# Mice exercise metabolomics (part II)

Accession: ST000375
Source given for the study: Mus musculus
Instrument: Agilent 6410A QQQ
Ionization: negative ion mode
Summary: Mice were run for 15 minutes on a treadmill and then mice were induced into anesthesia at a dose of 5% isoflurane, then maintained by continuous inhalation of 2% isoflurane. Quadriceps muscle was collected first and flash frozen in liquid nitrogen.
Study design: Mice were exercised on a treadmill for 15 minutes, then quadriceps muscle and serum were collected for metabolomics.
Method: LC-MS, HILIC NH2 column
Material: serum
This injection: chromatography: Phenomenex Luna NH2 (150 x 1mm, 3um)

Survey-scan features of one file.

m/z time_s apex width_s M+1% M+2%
115.079 2041 1.9e3 239 - -
129.093 2041 9.6e2 29 - -
135.973 2041 8.1e2 31 - -
727.994 2041 7.7e2 40 - -
364.889 2042 1.1e3 22 - -
958.973 2043 1.9e3 299 - -
705.991 2043 9.5e2 30 - -
1031.979 2044 8.4e2 58 - -
174.959 2045 9.6e2 12 - -
195.039 2046 8.3e2 8 - -
336.897 2047 1.3e3 21 - -
162.842 2047 8.9e2 49 - -
286.105 2047 7.7e2 11 - -
339.036 2049 1.6e3 23 - -
345.092 2049 1.5e3 78 - -
287.914 2049 9.9e2 23 - -
280.988 2049 9.2e2 16 - -
284.272 2049 8.9e2 15 - -
141.019 2049 8.8e2 25 - -
194.062 2049 7.8e2 8 - -
312.913 2050 1.6e3 18 - -
230.988 2050 1.2e3 38 - -
250.982 2050 8.1e2 14 - -
263.057 2051 1.7e3 27 - -
209.936 2051 1.6e3 34 - -
326.031 2051 1.1e3 37 - -
330.083 2051 1.0e3 42 - -
311.912 2051 7.5e2 23 - -
173.960 2052 9.6e2 59 - -
211.934 2052 8.3e2 53 - -
241.219 2052 7.7e2 13 - -
233.927 2053 1.5e3 14 - -
225.081 2053 9.8e2 18 - -
331.104 2053 8.6e2 19 - -
1033.988 2055 1.5e3 249 26 -
262.065 2056 9.0e2 29 - -
855.979 2056 8.5e2 40 - -
234.925 2057 1.4e3 15 - -
199.171 2058 1.0e3 4 - -
280.983 2058 9.4e2 6 - -
